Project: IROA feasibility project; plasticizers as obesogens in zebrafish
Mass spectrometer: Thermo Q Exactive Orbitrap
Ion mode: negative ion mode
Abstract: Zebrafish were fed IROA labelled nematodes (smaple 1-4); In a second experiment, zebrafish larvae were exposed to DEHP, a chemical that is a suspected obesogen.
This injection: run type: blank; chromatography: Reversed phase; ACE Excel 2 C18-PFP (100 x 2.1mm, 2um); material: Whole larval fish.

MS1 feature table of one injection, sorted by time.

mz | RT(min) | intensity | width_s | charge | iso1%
588.895 | 13.56 | 2.1e4 | 108 | - | -
92.025 | 13.57 | 7.8e4 | 9 | - | -
221.154 | 13.57 | 2.6e4 | 3 | 1 | 8
224.141 | 13.57 | 2.3e4 | 3 | - | -
92.007 | 13.59 | 7.3e4 | 4 | - | -
464.849 | 13.59 | 3.1e4 | 2 | - | -
318.904 | 13.59 | 2.3e4 | 3 | - | -
466.847 | 13.60 | 3.4e4 | 2 | 1 | 7
428.873 | 13.60 | 2.8e4 | 2 | - | -
474.881 | 13.60 | 2.7e4 | 2 | 1 | 9
90.999 | 13.60 | 2.4e4 | 21 | - | -
430.872 | 13.60 | 2.1e4 | 2 | - | -
432.866 | 13.60 | 1.8e4 | 4 | - | -
316.907 | 13.60 | 1.8e4 | 3 | - | -
229.009 | 13.62 | 2.3e4 | 3 | - | -
247.134 | 13.62 | 1.7e4 | 3 | 1 | 10
269.212 | 13.63 | 3.4e4 | 3 | 1 | 20
271.229 | 13.63 | 2.7e4 | 2 | 1 | 20
92.025 | 13.64 | 7.9e4 | 3 | - | -
112.989 | 13.65 | 5.7e4 | 5 | - | -
259.036 | 13.65 | 8.2e4 | 3 | 1 | 12
93.008 | 13.65 | 3.3e4 | 15 | - | -
94.925 | 13.65 | 1.7e4 | 30 | - | -
94.980 | 13.67 | 1.7e4 | 9 | - | -
84.990 | 13.68 | 1.8e4 | 64 | - | -
92.025 | 13.68 | 8.3e4 | 20 | - | -
390.239 | 13.68 | 4.3e4 | 3 | 1 | 27
208.098 | 13.68 | 1.8e4 | 3 | - | -
92.007 | 13.70 | 7.5e4 | 10 | - | -
256.098 | 13.70 | 2.4e4 | 2 | 1 | 21
89.024 | 13.70 | 2.2e4 | 72 | - | -
313.239 | 13.70 | 2.1e4 | 3 | 1 | 27
419.303 | 13.74 | 1.9e4 | 3 | 1 | 24
269.212 | 13.74 | 2.2e4 | 7 | - | -
325.185 | 13.75 | 1.0e5 | 6 | 1 | 20
271.228 | 13.78 | 3.7e4 | 3 | 1 | 20
222.077 | 13.79 | 2.8e4 | 2 | - | -
337.205 | 13.82 | 4.8e4 | 3 | 1 | 20
92.007 | 13.83 | 7.2e4 | 6 | - | -
269.213 | 13.85 | 2.5e4 | 3 | - | -
87.008 | 13.86 | 1.8e4 | 19 | - | -
149.010 | 13.90 | 1.7e4 | 2 | - | -
167.037 | 13.90 | 6.1e4 | 3 | - | -
423.074 | 13.90 | 6.0e4 | 3 | 1 | 36
387.098 | 13.90 | 3.0e4 | 3 | - | -
433.103 | 13.90 | 2.6e4 | 3 | 1 | 37
166.040 | 13.91 | 6.9e4 | 3 | 1 | 12
211.046 | 13.91 | 5.0e4 | 3 | 1 | 13
92.007 | 13.92 | 7.2e4 | 23 | - | -
297.244 | 13.92 | 4.8e4 | 3 | 1 | 23
243.196 | 13.92 | 2.0e4 | 3 | - | -
339.199 | 13.92 | 4.9e4 | 14 | - | -
313.239 | 13.92 | 2.8e4 | 3 | 1 | 22
381.232 | 13.93 | 3.7e4 | 3 | 1 | 18
269.212 | 13.93 | 2.4e4 | 2 | 1 | 12
233.155 | 13.94 | 3.6e4 | 3 | 1 | 19
90.998 | 13.94 | 2.3e4 | 7 | - | -
271.228 | 13.97 | 3.9e4 | 3 | 1 | 21
257.131 | 13.98 | 8.9e4 | 3 | 1 | 14
922.574 | 13.99 | 1.6e4 | 16 | - | -
425.257 | 13.99 | 2.0e4 | 3 | 1 | 25
307.194 | 14.01 | 2.5e4 | 4 | 1 | 23
241.180 | 14.01 | 1.7e4 | 3 | - | -
291.159 | 14.02 | 4.3e4 | 4 | 1 | 20
269.212 | 14.03 | 2.6e4 | 2 | 1 | 20
94.980 | 14.03 | 1.7e4 | 20 | - | -
92.025 | 14.04 | 8.2e4 | 5 | - | -
96.960 | 14.04 | 2.4e4 | 64 | - | -
82.971 | 14.06 | 1.8e4 | 22 | - | -
93.008 | 14.06 | 3.4e4 | 21 | - | -
90.999 | 14.06 | 2.3e4 | 12 | - | -
112.998 | 14.07 | 5.4e4 | 2 | - | -
207.139 | 14.07 | 2.1e4 | 3 | - | -
87.008 | 14.08 | 1.8e4 | 27 | - | -
140.986 | 14.08 | 7.8e4 | 333 | - | -
239.059 | 14.14 | 6.5e4 | 28 | - | -
247.170 | 14.14 | 4.8e4 | 3 | 1 | 20
92.025 | 14.15 | 8.5e4 | 10 | - | -
361.205 | 14.16 | 8.7e4 | 3 | 1 | 20
120.996 | 14.16 | 5.6e4 | 3 | - | -
83.036 | 14.16 | 2.0e4 | 110 | - | -
429.193 | 14.16 | 2.0e4 | 2 | - | -
269.212 | 14.16 | 3.0e4 | 3 | 1 | 19
112.998 | 14.18 | 5.0e4 | 5 | - | -
260.048 | 14.18 | 1.9e4 | 2 | - | -
112.955 | 14.18 | 1.7e4 | 65 | - | -
271.228 | 14.20 | 7.8e4 | 3 | 1 | 17
265.127 | 14.25 | 3.2e4 | 3 | - | -
299.259 | 14.27 | 1.6e5 | 3 | 1 | 18
339.199 | 14.27 | 3.1e4 | 6 | 1 | 29
351.221 | 14.28 | 2.1e4 | 3 | 1 | 30
92.025 | 14.29 | 8.8e4 | 5 | - | -
235.170 | 14.30 | 1.7e5 | 2 | 1 | 19
92.007 | 14.30 | 7.1e4 | 4 | - | -
269.213 | 14.32 | 3.2e4 | 3 | 1 | 24
92.025 | 14.34 | 8.4e4 | 2 | - | -
299.259 | 14.36 | 1.1e5 | 3 | 1 | 18
90.999 | 14.36 | 2.3e4 | 3 | - | -
93.008 | 14.38 | 3.3e4 | 21 | - | -
291.159 | 14.38 | 2.6e4 | 4 | - | -
94.980 | 14.40 | 1.7e4 | 119 | - | -
92.025 | 14.41 | 8.6e4 | 4 | - | -
82.971 | 14.42 | 1.7e4 | 16 | - | -
367.247 | 14.46 | 4.1e4 | 3 | 1 | 22
92.025 | 14.47 | 9.0e4 | 9 | - | -
321.209 | 14.48 | 2.8e4 | 3 | 1 | 25
190.928 | 14.49 | 1.8e5 | 303 | - | -
146.939 | 14.49 | 1.5e5 | 278 | - | -
922.578 | 14.49 | 2.0e4 | 19 | - | -
286.943 | 14.51 | 4.5e4 | 2 | 1 | 12
269.212 | 14.52 | 3.1e4 | 3 | - | -
305.176 | 14.53 | 1.8e4 | 11 | 1 | 24
922.586 | 14.54 | 1.9e4 | 2 | - | -
249.186 | 14.56 | 4.0e4 | 2 | 1 | 20
92.025 | 14.58 | 9.3e4 | 7 | - | -
367.247 | 14.59 | 3.0e4 | 3 | 1 | 26
295.228 | 14.61 | 4.2e4 | 3 | 1 | 17
277.144 | 14.61 | 6.7e4 | 3 | 1 | 17
459.163 | 14.66 | 2.4e4 | 4 | 1 | 29
80.974 | 14.67 | 3.2e4 | 144 | - | -
93.007 | 14.68 | 3.1e4 | 60 | - | -
297.244 | 14.69 | 3.5e4 | 8 | 1 | 23
82.971 | 14.70 | 1.7e4 | 32 | - | -
299.260 | 14.73 | 7.4e4 | 3 | 1 | 24
258.916 | 14.74 | 2.5e4 | 155 | - | -
92.007 | 14.75 | 6.8e4 | 29 | - | -
922.579 | 14.75 | 2.6e4 | 35 | - | -
535.164 | 14.75 | 1.8e4 | 3 | - | -
297.186 | 14.76 | 2.8e4 | 3 | 1 | 20
180.900 | 14.80 | 4.1e4 | 156 | - | -
269.212 | 14.81 | 3.1e4 | 3 | 1 | 18
223.028 | 14.82 | 1.6e5 | 3 | - | -
241.055 | 14.82 | 1.1e5 | 3 | 1 | 15
497.092 | 14.82 | 5.1e4 | 3 | 1 | 45
166.040 | 14.82 | 2.6e4 | 3 | 1 | 11
224.028 | 14.82 | 2.5e4 | 3 | - | -
167.038 | 14.82 | 2.4e4 | 4 | - | -
91.022 | 14.82 | 2.2e4 | 7 | - | -
90.999 | 14.82 | 2.1e4 | 27 | - | -
507.122 | 14.83 | 3.9e4 | 3 | - | -
285.065 | 14.83 | 2.4e4 | 3 | 1 | 32
211.046 | 14.83 | 2.2e4 | 3 | - | -
508.120 | 14.83 | 2.1e4 | 2 | - | -
225.025 | 14.83 | 1.7e4 | 3 | - | -
345.185 | 14.84 | 6.6e4 | 2 | 1 | 27
311.201 | 14.84 | 6.3e4 | 3 | 1 | 25
163.063 | 14.85 | 1.7e4 | 2 | - | -
102.949 | 14.86 | 2.5e4 | 249 | - | -
297.244 | 14.86 | 1.9e4 | 3 | - | -
92.025 | 14.87 | 1.1e5 | 16 | - | -
146.923 | 14.89 | 2.2e4 | 99 | - | -
299.259 | 14.90 | 3.2e4 | 3 | 1 | 29
136.909 | 14.92 | 2.6e4 | 120 | - | -
90.999 | 14.94 | 2.0e4 | 11 | - | -
249.149 | 14.95 | 3.7e4 | 3 | 1 | 15
91.030 | 14.95 | 2.8e4 | 72 | - | -
297.244 | 14.96 | 6.0e4 | 3 | 1 | 21
92.928 | 14.96 | 2.6e4 | 82 | - | -
481.104 | 14.99 | 2.0e4 | 8 | - | -
112.998 | 15.00 | 4.9e4 | 2 | - | -
160.842 | 15.02 | 6.7e4 | 118 | - | -
923.583 | 15.02 | 1.7e4 | 105 | - | -
220.853 | 15.03 | 2.6e4 | 117 | - | -
758.048 | 15.03 | 2.8e4 | 3 | 1 | 47
741.058 | 15.03 | 2.4e4 | 2 | 1 | 39
164.836 | 15.04 | 2.2e4 | 98 | - | -
126.881 | 15.08 | 2.9e4 | 120 | - | -
299.260 | 15.08 | 2.6e4 | 3 | 1 | 19
297.244 | 15.09 | 5.6e4 | 3 | 1 | 21
271.228 | 15.09 | 7.1e4 | 3 | 1 | 20
805.575 | 15.10 | 1.8e5 | 47 | - | -
128.878 | 15.10 | 1.9e4 | 101 | - | -
269.212 | 15.13 | 4.9e4 | 3 | 1 | 21
922.586 | 15.13 | 2.1e4 | 2 | - | -
222.850 | 15.14 | 1.8e4 | 116 | - | -
794.543 | 15.14 | 1.9e4 | 2 | - | -
162.839 | 15.15 | 6.4e4 | 115 | - | -
90.998 | 15.18 | 1.9e4 | 46 | - | -
856.595 | 15.18 | 4.7e4 | 163 | 1 | 20
344.280 | 15.18 | 2.6e4 | 3 | 1 | 22
334.252 | 15.19 | 2.0e4 | 3 | 1 | 14
92.007 | 15.20 | 6.1e4 | 11 | - | -
264.161 | 15.20 | 2.3e4 | 3 | 1 | 15
922.582 | 15.20 | 2.1e4 | 4 | - | -
83.024 | 15.22 | 8.5e4 | 209 | - | -
297.244 | 15.23 | 1.8e4 | 3 | - | -
611.160 | 15.24 | 6.1e4 | 4 | 1 | 33
922.577 | 15.24 | 2.6e4 | 8 | - | -
855.597 | 15.24 | 1.5e5 | 175 | - | -
91.030 | 15.24 | 3.0e4 | 21 | - | -
170.871 | 15.26 | 4.6e4 | 123 | - | -
832.607 | 15.31 | 2.2e4 | 159 | - | -
299.260 | 15.32 | 2.0e4 | 3 | - | -
112.989 | 15.34 | 4.4e4 | 2 | - | -
92.007 | 15.35 | 5.9e4 | 9 | - | -
172.868 | 15.36 | 3.0e4 | 114 | - | -
394.889 | 15.39 | 1.8e4 | 150 | - | -
922.585 | 15.39 | 2.2e4 | 6 | - | -
297.244 | 15.41 | 2.0e4 | 3 | - | -
91.022 | 15.41 | 1.8e4 | 16 | - | -
163.063 | 15.44 | 1.9e4 | 5 | - | -
220.147 | 15.45 | 6.4e4 | 3 | 1 | 14
91.030 | 15.50 | 3.4e4 | 13 | - | -
82.953 | 15.50 | 2.3e4 | 218 | - | -
922.585 | 15.50 | 2.1e4 | 2 | - | -
844.560 | 15.54 | 1.8e4 | 60 | - | -
922.581 | 15.56 | 2.2e4 | 5 | - | -
92.007 | 15.59 | 5.8e4 | 11 | - | -
794.546 | 15.61 | 2.4e4 | 36 | - | -
92.025 | 15.63 | 1.4e5 | 43 | - | -
297.244 | 15.63 | 1.7e4 | 4 | 1 | 16
92.007 | 15.64 | 5.7e4 | 5 | - | -
893.409 | 15.65 | 2.1e4 | 90 | - | -
806.584 | 15.66 | 6.6e4 | 148 | - | -
91.022 | 15.67 | 5.9e4 | 4 | - | -
830.593 | 15.67 | 4.7e4 | 156 | - | -
240.059 | 15.68 | 1.9e5 | 3 | - | -
241.055 | 15.68 | 1.1e5 | 3 | 1 | 11
581.138 | 15.68 | 8.1e4 | 3 | 1 | 50
297.047 | 15.68 | 3.6e4 | 4 | 1 | 22
224.027 | 15.68 | 2.6e4 | 3 | - | -
223.028 | 15.68 | 1.6e5 | 4 | - | -
571.111 | 15.68 | 4.1e4 | 3 | 1 | 50
285.065 | 15.68 | 2.0e4 | 4 | - | -
225.025 | 15.68 | 1.8e4 | 3 | - | -
92.007 | 15.71 | 5.7e4 | 3 | - | -
922.587 | 15.72 | 2.1e4 | 3 | - | -
794.547 | 15.77 | 2.5e4 | 23 | - | -
84.990 | 15.78 | 1.9e4 | 113 | - | -
295.189 | 15.80 | 3.8e4 | 3 | 1 | 20
227.202 | 15.80 | 9.6e4 | 3 | 1 | 15
92.025 | 15.88 | 1.5e5 | 27 | - | -
92.007 | 15.91 | 5.5e4 | 12 | - | -
880.606 | 15.94 | 2.8e4 | 126 | - | -
90.998 | 15.94 | 1.8e4 | 7 | - | -
83.036 | 15.95 | 1.7e4 | 17 | - | -
922.578 | 15.98 | 2.1e4 | 11 | - | -
297.244 | 15.98 | 1.8e4 | 3 | - | -
457.184 | 15.99 | 6.4e4 | 5 | 1 | 25
92.007 | 16.06 | 5.5e4 | 8 | - | -
90.998 | 16.07 | 1.6e4 | 2 | - | -
253.217 | 16.08 | 6.1e4 | 3 | 1 | 18
365.246 | 16.08 | 3.4e4 | 3 | 1 | 18
375.276 | 16.08 | 2.7e4 | 4 | 1 | 29
109.041 | 16.10 | 6.5e4 | 5 | - | -
107.036 | 16.10 | 6.3e4 | 5 | - | -
145.052 | 16.10 | 5.0e4 | 5 | - | -
163.063 | 16.10 | 3.3e4 | 2 | - | -
122.036 | 16.10 | 3.0e4 | 6 | - | -
124.051 | 16.10 | 2.8e4 | 5 | - | -
148.052 | 16.10 | 2.1e4 | 2 | - | -
501.209 | 16.16 | 1.7e4 | 120 | - | -
922.574 | 16.18 | 1.7e4 | 8 | - | -
386.197 | 16.19 | 6.1e4 | 3 | 1 | 24
523.155 | 16.22 | 3.7e4 | 6 | - | -
525.152 | 16.22 | 1.9e4 | 6 | - | -
279.233 | 16.23 | 4.0e4 | 3 | 1 | 23
550.171 | 16.23 | 1.7e4 | 5 | 1 | 39
535.178 | 16.24 | 4.7e4 | 9 | - | -
407.205 | 16.31 | 1.8e4 | 7 | 1 | 32
92.007 | 16.33 | 5.7e4 | 15 | - | -
283.263 | 16.36 | 1.1e5 | 8 | 1 | 24
351.252 | 16.37 | 2.3e4 | 7 | - | -
802.558 | 16.37 | 1.8e4 | 158 | - | -
92.007 | 16.38 | 5.7e4 | 2 | - | -
297.244 | 16.38 | 1.9e4 | 3 | - | -
110.036 | 16.44 | 3.1e4 | 22 | - | -
90.998 | 16.48 | 1.7e4 | 15 | - | -
92.007 | 16.48 | 5.7e4 | 7 | - | -
241.217 | 16.51 | 1.9e4 | 3 | - | -
922.573 | 16.52 | 1.6e4 | 7 | - | -
445.177 | 16.52 | 2.2e4 | 91 | 1 | 35
455.206 | 16.54 | 2.7e4 | 85 | - | -
500.213 | 16.56 | 1.9e4 | 131 | - | -
873.571 | 16.57 | 2.4e4 | 127 | 1 | 35
499.211 | 16.59 | 5.4e4 | 160 | - | -
489.182 | 16.59 | 2.9e4 | 149 | - | -
494.912 | 16.61 | 1.9e4 | 56 | - | -
922.573 | 16.63 | 2.0e4 | 3 | - | -
426.922 | 16.64 | 2.0e4 | 88 | - | -
83.036 | 16.65 | 2.1e4 | 38 | - | -
92.007 | 16.66 | 5.8e4 | 10 | - | -
112.989 | 16.68 | 5.9e4 | 2 | - | -
92.007 | 16.69 | 5.5e4 | 3 | - | -
316.075 | 16.69 | 2.5e4 | 3 | - | -
655.161 | 16.70 | 1.0e5 | 3 | 1 | 60
91.022 | 16.70 | 7.4e4 | 3 | - | -
645.129 | 16.70 | 5.4e4 | 3 | 1 | 57
297.047 | 16.70 | 4.0e4 | 3 | 1 | 32
211.046 | 16.70 | 2.4e4 | 5 | - | -
93.007 | 16.71 | 2.7e4 | 77 | - | -
142.982 | 16.75 | 1.7e4 | 187 | - | -
416.894 | 16.76 | 1.9e4 | 73 | - | -
872.568 | 16.77 | 4.6e4 | 136 | - | -
407.204 | 16.77 | 1.8e4 | 5 | - | -
922.583 | 16.78 | 1.7e4 | 17 | - | -
218.986 | 16.79 | 1.7e4 | 33 | - | -
228.902 | 16.80 | 2.9e4 | 31 | - | -
112.989 | 16.80 | 6.5e4 | 4 | - | -
429.303 | 16.80 | 3.7e4 | 7 | - | -
113.019 | 16.80 | 1.9e4 | 34 | - | -
84.990 | 16.83 | 2.1e4 | 30 | - | -
500.854 | 16.83 | 1.8e4 | 23 | - | -
926.385 | 16.84 | 1.8e4 | 62 | - | -
100.961 | 16.85 | 1.0e5 | 131 | - | -
484.880 | 16.85 | 1.9e4 | 34 | - | -
176.843 | 16.85 | 1.8e4 | 27 | - | -
104.954 | 16.86 | 1.4e5 | 253 | - | -
308.917 | 16.86 | 3.4e4 | 59 | - | -
80.974 | 16.87 | 3.9e4 | 140 | - | -
376.903 | 16.87 | 2.0e4 | 41 | - | -
119.947 | 16.87 | 1.3e5 | 175 | - | -
118.992 | 16.87 | 6.2e4 | 160 | - | -
925.383 | 16.87 | 2.8e4 | 31 | - | -
432.864 | 16.87 | 1.9e4 | 26 | - | -
136.862 | 16.88 | 7.7e4 | 185 | - | -
240.928 | 16.88 | 3.5e4 | 60 | - | -
249.964 | 16.88 | 1.7e4 | 63 | - | -
831.593 | 16.88 | 2.4e4 | 152 | - | -
172.941 | 16.88 | 2.1e4 | 28 | - | -
578.868 | 16.88 | 2.1e4 | 24 | - | -
92.007 | 16.90 | 6.3e4 | 9 | - | -
92.928 | 16.90 | 5.4e4 | 29 | - | -
98.949 | 16.90 | 3.2e4 | 1 | - | -
134.866 | 16.90 | 1.9e5 | 201 | - | -
168.989 | 16.90 | 1.7e4 | 34 | - | -
162.982 | 16.91 | 8.5e4 | 149 | - | -
452.921 | 16.91 | 6.2e4 | 90 | - | -
296.890 | 16.91 | 4.2e4 | 29 | - | -
364.878 | 16.91 | 2.3e4 | 27 | - | -
87.008 | 16.91 | 2.0e4 | 22 | - | -
82.971 | 16.91 | 1.9e4 | 117 | - | -
306.918 | 16.92 | 1.0e5 | 92 | - | -
141.067 | 16.92 | 7.1e4 | 84 | - | -
208.014 | 16.93 | 2.6e4 | 38 | - | -
149.994 | 16.93 | 1.3e5 | 115 | - | -
113.989 | 16.93 | 1.1e5 | 334 | - | -
83.036 | 16.93 | 2.3e4 | 16 | - | -
96.960 | 16.93 | 1.6e4 | 111 | - | -
89.024 | 16.94 | 3.1e4 | 23 | - | -
127.015 | 16.94 | 2.4e4 | 19 | - | -
316.947 | 16.94 | 1.6e5 | 253 | - | -
384.936 | 16.94 | 9.3e4 | 109 | - | -
197.963 | 16.95 | 6.0e4 | 25 | - | -
588.895 | 16.95 | 2.1e4 | 33 | - | -
178.842 | 16.95 | 1.9e4 | 30 | - | -
230.899 | 16.95 | 1.8e4 | 21 | - | -
510.879 | 16.96 | 3.1e4 | 31 | - | -
778.558 | 16.96 | 2.5e4 | 86 | - | -
112.989 | 16.97 | 7.1e4 | 4 | - | -
374.906 | 16.97 | 5.7e4 | 62 | - | -
94.924 | 16.97 | 3.2e4 | 24 | - | -
794.546 | 16.97 | 2.6e4 | 52 | - | -
94.980 | 16.97 | 1.9e4 | 46 | - | -
366.873 | 16.98 | 1.7e4 | 28 | - | -
141.923 | 16.98 | 2.9e4 | 21 | - | -
238.931 | 16.99 | 1.1e5 | 85 | - | -
442.892 | 16.99 | 4.2e4 | 41 | - | -
121.944 | 16.99 | 4.8e4 | 33 | - | -
114.990 | 16.99 | 4.1e4 | 332 | - | -
154.037 | 17.00 | 2.2e4 | 24 | - | -
157.011 | 17.00 | 2.1e4 | 21 | - | -
170.944 | 17.00 | 5.5e4 | 57 | - | -
520.909 | 17.00 | 3.8e4 | 76 | - | -
196.025 | 17.00 | 3.2e4 | 28 | - | -
298.886 | 17.00 | 2.8e4 | 26 | - | -
538.126 | 17.00 | 2.2e4 | 4 | - | -
927.376 | 17.00 | 1.9e4 | 36 | - | -
552.867 | 17.00 | 1.7e4 | 24 | - | -
113.035 | 17.01 | 1.1e5 | 3 | - | -
135.056 | 17.01 | 7.7e4 | 2 | - | -
146.072 | 17.01 | 7.1e4 | 1 | - | -
189.078 | 17.01 | 5.6e4 | 1 | - | -
173.083 | 17.01 | 4.6e4 | 2 | - | -
162.078 | 17.01 | 3.3e4 | 2 | - | -
98.036 | 17.02 | 1.9e5 | 2 | - | -
135.068 | 17.02 | 1.2e5 | 3 | - | -
151.062 | 17.02 | 5.4e4 | 1 | - | -
213.090 | 17.02 | 4.1e4 | 2 | - | -
100.999 | 17.02 | 4.0e4 | 1 | - | -
164.058 | 17.02 | 3.6e4 | 1 | - | -
185.083 | 17.02 | 3.5e4 | 2 | - | -
250.085 | 17.02 | 2.1e4 | 3 | - | -
201.089 | 17.02 | 2.0e4 | 1 | - | -
100.023 | 17.02 | 1.9e4 | 4 | - | -
148.039 | 17.02 | 1.3e5 | 3 | - | -
211.073 | 17.02 | 1.1e5 | 3 | - | -
174.079 | 17.02 | 1.1e5 | 2 | - | -
199.073 | 17.02 | 1.1e5 | 3 | - | -
176.057 | 17.02 | 9.2e4 | 2 | - | -
184.051 | 17.02 | 8.6e4 | 3 | - | -
162.042 | 17.02 | 8.1e4 | 2 | - | -
173.071 | 17.02 | 7.1e4 | 3 | - | -
150.055 | 17.02 | 6.9e4 | 2 | - | -
173.059 | 17.02 | 6.5e4 | 2 | - | -
164.034 | 17.02 | 6.3e4 | 3 | - | -
179.057 | 17.02 | 5.5e4 | 1 | - | -
187.050 | 17.02 | 5.2e4 | 3 | - | -
123.007 | 17.02 | 5.1e4 | 3 | - | -
201.053 | 17.02 | 3.6e4 | 1 | - | -
